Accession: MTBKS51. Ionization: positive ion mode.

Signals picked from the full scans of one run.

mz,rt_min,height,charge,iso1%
533.480,15.81,2.5e2,-,-
440.386,15.82,3.2e2,-,-
575.534,15.82,2.5e2,-,-
535.504,15.83,3.3e2,-,-
563.533,15.83,3.2e2,-,-
530.471,15.83,2.7e2,-,-
573.512,15.83,2.0e2,-,-
650.649,15.84,2.4e2,1,48
540.547,15.85,4.4e2,-,-
588.548,15.85,4.2e2,1,56
549.520,15.85,3.3e2,-,-
542.466,15.85,2.1e2,-,-
584.513,15.85,2.1e2,-,-
564.548,15.86,7.0e2,-,-
532.486,15.86,4.4e2,-,-
493.455,15.86,2.2e2,-,-
465.411,15.86,2.0e2,-,-
526.532,15.86,4.1e2,-,-
531.431,15.86,3.7e2,-,-
572.511,15.86,3.5e2,-,-
581.582,15.86,2.2e2,-,-
424.380,15.86,2.0e2,-,-
550.533,15.87,7.0e2,-,-
586.530,15.87,3.4e2,-,-
610.619,15.87,2.3e2,-,-
600.542,15.88,3.1e2,-,-
547.501,15.88,2.6e2,-,-
521.487,15.89,3.0e2,-,-
636.636,15.89,2.8e2,-,-
587.531,15.90,2.0e2,-,-
576.548,15.91,6.0e2,1,48
505.456,15.91,2.1e2,-,-
450.406,15.91,2.0e2,-,-
607.596,15.91,2.0e2,-,-
478.439,15.91,2.6e2,-,-
598.524,15.91,2.0e2,-,-
498.502,15.93,3.5e2,-,-
551.535,15.94,3.4e2,-,-
612.547,15.94,2.2e2,-,-
642.582,15.95,2.3e2,-,-
529.440,15.96,2.0e2,-,-
565.552,15.97,3.4e2,-,-
660.639,15.97,2.1e2,-,-
656.594,15.97,2.2e2,-,-
578.564,15.98,6.3e2,-,-
454.415,15.98,3.0e2,-,-
284.300,15.98,3.0e2,1,24
590.564,15.99,5.1e2,1,52
567.567,15.99,2.7e2,-,-
555.568,16.01,2.2e2,-,-
566.563,16.02,6.0e2,-,-
577.549,16.02,3.1e2,-,-
603.563,16.02,2.2e2,-,-
648.638,16.02,2.8e2,-,-
519.467,16.02,2.3e2,-,-
440.362,16.02,2.0e2,-,-
310.312,16.03,8.2e2,1,29
542.455,16.03,2.0e2,-,-
541.553,16.03,2.0e2,-,-
568.577,16.04,4.3e2,-,-
614.550,16.04,3.4e2,-,-
628.572,16.06,2.4e2,-,-
617.574,16.06,2.1e2,-,-
512.517,16.08,3.5e2,-,-
581.579,16.08,2.4e2,-,-
685.527,16.08,2.0e2,-,-
614.559,16.09,2.5e2,-,-
484.491,16.09,2.2e2,-,-
612.552,16.09,2.1e2,-,-
579.564,16.11,3.1e2,-,-
589.546,16.11,2.5e2,-,-
685.534,16.11,2.5e2,-,-
554.563,16.12,4.6e2,1,38
614.538,16.12,3.5e2,-,-
593.580,16.12,2.7e2,-,-
610.616,16.12,2.2e2,-,-
567.565,16.13,2.8e2,-,-
489.401,16.13,2.0e2,-,-
646.624,16.13,2.7e2,-,-
628.574,16.13,2.2e2,-,-
648.638,16.14,2.6e2,-,-
624.639,16.14,2.2e2,-,-
595.597,16.14,2.1e2,-,-
638.652,16.15,2.3e2,-,-
615.534,16.15,2.0e2,-,-
496.482,16.16,4.0e2,-,-
545.479,16.16,2.2e2,-,-
664.665,16.16,2.0e2,-,-
612.545,16.17,2.2e2,-,-
603.560,16.17,2.0e2,-,-
660.637,16.18,2.1e2,-,-
608.607,16.19,3.5e2,-,-
336.328,16.19,2.7e2,1,26
598.531,16.19,2.1e2,-,-
605.581,16.19,2.4e2,-,-
662.653,16.19,2.2e2,-,-
574.534,16.20,3.7e2,-,-
523.496,16.20,2.8e2,-,-
581.576,16.21,2.3e2,-,-
556.473,16.21,2.1e2,-,-
